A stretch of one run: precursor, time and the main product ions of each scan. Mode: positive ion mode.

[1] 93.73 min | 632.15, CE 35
dominant, > 50 %:
596.69
major, 15–50 %:
370.88 547.59 561.31 573.45 578.97 613.96 615.26
minor, 4–15 %:
514.06 597.38

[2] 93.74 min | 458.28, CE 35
dominant, > 50 %:
440.20
major, 15–50 %:
266.31 348.34 427.15 441.15
minor, 4–15 %:
259.25 351.42 400.01 412.77 422.37

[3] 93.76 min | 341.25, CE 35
dominant, > 50 %:
323.29
minor, 4–15 %:
134.93 159.15 162.90 169.13 173.12 247.81 303.40 305.54
trace, ≤ 4 %:
209.12

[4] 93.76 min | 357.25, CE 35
dominant, > 50 %:
341.32
major, 15–50 %:
251.20 265.30
minor, 4–15 %:
247.20
trace, ≤ 4 %:
233.30 323.19

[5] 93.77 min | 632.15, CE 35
dominant, > 50 %:
579.01 596.71 613.74
major, 15–50 %:
294.22 350.13 431.30 488.45 501.44 595.58 614.74

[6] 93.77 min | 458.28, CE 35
dominant, > 50 %:
290.95 359.50 391.36 399.97 409.49 427.45 439.92
major, 15–50 %:
157.01 395.30

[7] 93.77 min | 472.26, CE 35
dominant, > 50 %:
454.16
major, 15–50 %:
196.42 383.99 400.95 402.05 423.30 426.23 427.61 437.20 455.11

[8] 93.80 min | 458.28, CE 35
dominant, > 50 %:
440.16
major, 15–50 %:
409.22 423.26 441.35
minor, 4–15 %:
145.08 313.26 322.08 403.35 413.12 421.92

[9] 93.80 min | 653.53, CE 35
dominant, > 50 %:
635.57
major, 15–50 %:
389.34 617.65 653.48
minor, 4–15 %:
247.34 265.40 387.32 402.10 464.43 496.28

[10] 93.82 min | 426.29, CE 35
dominant, > 50 %:
408.14
major, 15–50 %:
152.91 339.07 409.15
minor, 4–15 %:
146.93 303.57 352.34 358.71 383.23 395.23

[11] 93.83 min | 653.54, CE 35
dominant, > 50 %:
635.53
minor, 4–15 %:
228.96 359.25 383.40 388.71 389.51 403.42 439.61 565.08 600.00

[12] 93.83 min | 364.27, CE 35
dominant, > 50 %:
346.04 347.11
major, 15–50 %:
170.80 201.28 227.07 304.38 305.20 314.93 319.94 323.03

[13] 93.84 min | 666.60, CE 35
dominant, > 50 %:
648.62 649.53
major, 15–50 %:
221.10 311.29 397.62 483.18 562.15 593.91 608.75 631.49

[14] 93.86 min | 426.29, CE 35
dominant, > 50 %:
408.05
major, 15–50 %:
224.91 279.12 281.43 313.91 335.61 357.27 372.78 391.14 408.98

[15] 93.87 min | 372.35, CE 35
dominant, > 50 %:
354.33
minor, 4–15 %:
336.29 341.24 355.23
trace, ≤ 4 %:
322.42 326.12 337.39

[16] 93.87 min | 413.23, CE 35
dominant, > 50 %:
395.23
major, 15–50 %:
255.08 339.66
minor, 4–15 %:
251.28 265.32 283.05 298.17 319.32 371.61 396.28

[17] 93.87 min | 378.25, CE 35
dominant, > 50 %:
360.29 361.08
major, 15–50 %:
144.78 212.88 288.82 325.30 342.92
minor, 4–15 %:
197.25 216.81 251.49

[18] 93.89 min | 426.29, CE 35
dominant, > 50 %:
395.29
major, 15–50 %:
280.76 316.74 326.53 339.52 355.61 376.99 385.12 408.28 409.53

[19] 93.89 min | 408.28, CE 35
dominant, > 50 %:
359.28 390.35
major, 15–50 %:
142.95 318.82 331.37 334.12 341.42 352.23 367.16 376.74

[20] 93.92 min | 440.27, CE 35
dominant, > 50 %:
353.41 386.83 421.70 422.31
major, 15–50 %:
146.57 185.21 226.07 277.08 315.16 423.20

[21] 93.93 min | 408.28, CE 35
dominant, > 50 %:
337.29 355.30 390.56
major, 15–50 %:
313.13 317.98 341.72 359.27 367.39 372.33 376.64

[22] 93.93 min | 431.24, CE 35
dominant, > 50 %:
321.23 397.37
major, 15–50 %:
173.16 249.26 255.37 262.47 269.29 357.20 385.26 413.37

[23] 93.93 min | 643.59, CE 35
dominant, > 50 %:
378.85 484.19 624.97
major, 15–50 %:
310.13 411.19 475.19 478.37 565.15 601.64 625.77

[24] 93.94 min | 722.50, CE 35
dominant, > 50 %:
187.68 655.43 705.46
major, 15–50 %:
291.37 335.13 662.33
minor, 4–15 %:
565.22

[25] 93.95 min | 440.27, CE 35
dominant, > 50 %:
421.63 422.26
major, 15–50 %:
227.20 295.22 353.25 376.15 386.76 391.35 405.06 422.94

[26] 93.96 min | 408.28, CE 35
dominant, > 50 %:
390.17 391.14
major, 15–50 %:
265.16 337.36 338.27 358.79 359.51 406.04
minor, 4–15 %:
273.22 325.27

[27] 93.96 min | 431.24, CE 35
dominant, > 50 %:
397.24
major, 15–50 %:
283.31 297.27 309.20 311.41 312.41 360.28 371.23 390.42 413.47

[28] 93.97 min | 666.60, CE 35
dominant, > 50 %:
589.06 598.71 648.59
major, 15–50 %:
518.57 548.32 597.40

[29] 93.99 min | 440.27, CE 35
dominant, > 50 %:
421.90
major, 15–50 %:
167.22 189.33 305.11 387.06 390.98 394.62 399.28 422.61 425.46

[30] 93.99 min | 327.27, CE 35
dominant, > 50 %:
310.25
major, 15–50 %:
297.18
minor, 4–15 %:
214.00 228.15 279.21 292.47 311.32
trace, ≤ 4 %:
156.13 241.87 250.17

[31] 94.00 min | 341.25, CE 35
dominant, > 50 %:
325.26
minor, 4–15 %:
183.60 249.33
trace, ≤ 4 %:
158.79 161.14 229.08 241.25 272.89 307.23 325.91

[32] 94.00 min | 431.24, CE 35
dominant, > 50 %:
397.42 413.32
major, 15–50 %:
213.38 273.33 275.12 301.18 311.30 321.18 357.35 412.46

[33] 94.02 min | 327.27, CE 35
dominant, > 50 %:
310.20
major, 15–50 %:
297.13
minor, 4–15 %:
155.83 186.01 226.81 227.57 250.16 292.83 311.22
trace, ≤ 4 %:
128.87

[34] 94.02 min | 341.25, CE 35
dominant, > 50 %:
325.30
minor, 4–15 %:
242.98 280.31 282.46 302.11
trace, ≤ 4 %:
163.01 210.76 229.97 301.47 307.10

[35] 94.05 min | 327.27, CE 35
dominant, > 50 %:
310.20
major, 15–50 %:
297.22
minor, 4–15 %:
214.11 228.24 249.11 250.32 279.24 311.20
trace, ≤ 4 %:
129.08 292.30

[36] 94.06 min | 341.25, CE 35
dominant, > 50 %:
325.38
major, 15–50 %:
324.74
minor, 4–15 %:
122.89 185.13 247.36 249.11 297.17 312.21
trace, ≤ 4 %:
189.15 256.05

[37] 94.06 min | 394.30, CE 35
dominant, > 50 %:
344.85 350.72 359.29 376.46
major, 15–50 %:
138.83 276.04 307.43 313.46 340.68 377.50

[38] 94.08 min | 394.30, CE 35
dominant, > 50 %:
337.85 358.95 363.13 376.21 377.37
major, 15–50 %:
114.91 271.15 280.32 316.83 341.27

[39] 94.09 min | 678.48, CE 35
dominant, > 50 %:
661.34
major, 15–50 %:
317.50
minor, 4–15 %:
262.81 327.45 335.32 375.41 573.48 617.38 625.05 659.48

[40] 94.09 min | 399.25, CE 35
dominant, > 50 %:
199.21 311.14 363.15
major, 15–50 %:
184.23 213.15 267.15 281.33 297.02 326.14 340.27

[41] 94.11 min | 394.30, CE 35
dominant, > 50 %:
376.51
major, 15–50 %:
377.19

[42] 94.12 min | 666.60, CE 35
dominant, > 50 %:
496.13 566.31 599.27 649.63
major, 15–50 %:
431.34 437.80 479.04 506.46 620.46 631.25

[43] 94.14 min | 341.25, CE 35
dominant, > 50 %:
323.28
minor, 4–15 %:
135.02 143.14 169.04 173.04 210.99 245.38 247.22 305.32
trace, ≤ 4 %:
183.23

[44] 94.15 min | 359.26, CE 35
dominant, > 50 %:
341.26
major, 15–50 %:
251.24
minor, 4–15 %:
233.07 265.27
trace, ≤ 4 %:
135.14 219.23 247.10 315.01

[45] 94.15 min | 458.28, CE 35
dominant, > 50 %:
440.28
major, 15–50 %:
409.27 439.47 441.26
minor, 4–15 %:
213.22 327.37 330.26 387.21 412.50 422.46

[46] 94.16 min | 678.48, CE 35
dominant, > 50 %:
661.24
major, 15–50 %:
531.41 617.43
minor, 4–15 %:
291.33 606.47 637.00 650.57 659.82 661.93 678.62

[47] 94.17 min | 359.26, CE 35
dominant, > 50 %:
341.36
major, 15–50 %:
251.21
minor, 4–15 %:
265.21
trace, ≤ 4 %:
132.83 195.01 247.46 253.38 263.39 302.72

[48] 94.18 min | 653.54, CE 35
dominant, > 50 %:
635.56
major, 15–50 %:
389.49 636.26
minor, 4–15 %:
309.92 384.29 406.64 409.69 443.28 599.21 612.48

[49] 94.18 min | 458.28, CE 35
dominant, > 50 %:
440.37
major, 15–50 %:
206.74 366.93 371.67 383.31 408.18 426.28 427.07 439.59 441.15

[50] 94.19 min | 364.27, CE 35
dominant, > 50 %:
297.14 346.17
major, 15–50 %:
113.07 213.32 260.53 315.02 322.85 328.25 337.17 347.11

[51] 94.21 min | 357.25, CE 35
dominant, > 50 %:
341.26
major, 15–50 %:
251.28
minor, 4–15 %:
247.24 265.17
trace, ≤ 4 %:
118.87 132.92 173.07 315.23 323.39 343.35

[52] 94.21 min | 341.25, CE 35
dominant, > 50 %:
323.30
minor, 4–15 %:
211.08 247.29 299.33
trace, ≤ 4 %:
109.23 135.11 169.15 183.19 245.33 283.22

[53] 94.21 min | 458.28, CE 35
dominant, > 50 %:
397.05 439.45 440.44 441.10
major, 15–50 %:
366.38 381.10 399.26 403.13 409.17 426.92

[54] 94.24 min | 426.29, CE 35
dominant, > 50 %:
408.15
major, 15–50 %:
126.81 205.16 225.08 231.33 273.09 390.51 391.12 409.14
minor, 4–15 %:
183.14

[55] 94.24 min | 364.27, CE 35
dominant, > 50 %:
346.25
major, 15–50 %:
165.13 250.37 315.43 318.76 320.54 323.08 332.98 347.16 355.74

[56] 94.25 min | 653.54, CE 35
dominant, > 50 %:
565.20 635.61
major, 15–50 %:
260.52 371.15 383.01 509.31 604.42
minor, 4–15 %:
403.76 507.49

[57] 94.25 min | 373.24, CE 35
dominant, > 50 %:
355.22
major, 15–50 %:
279.31 281.09
minor, 4–15 %:
233.98 265.42 310.36 331.97 349.75 357.26 364.41

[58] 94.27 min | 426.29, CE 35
dominant, > 50 %:
408.19
major, 15–50 %:
322.62 326.17 395.11 409.42
minor, 4–15 %:
155.24 177.13 298.33 357.07 390.01

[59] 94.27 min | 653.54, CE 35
dominant, > 50 %:
635.33
major, 15–50 %:
368.96 383.49 599.72 612.02 635.99
minor, 4–15 %:
471.50 553.50 582.91 638.88

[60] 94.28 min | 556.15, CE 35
dominant, > 50 %:
460.64 499.05 520.88
major, 15–50 %:
286.40 323.38 371.18 463.27 496.45 537.34 538.43

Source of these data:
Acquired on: LTQ-FT (Thermo Fisher Scientific)
Sample: a blank or control run
Data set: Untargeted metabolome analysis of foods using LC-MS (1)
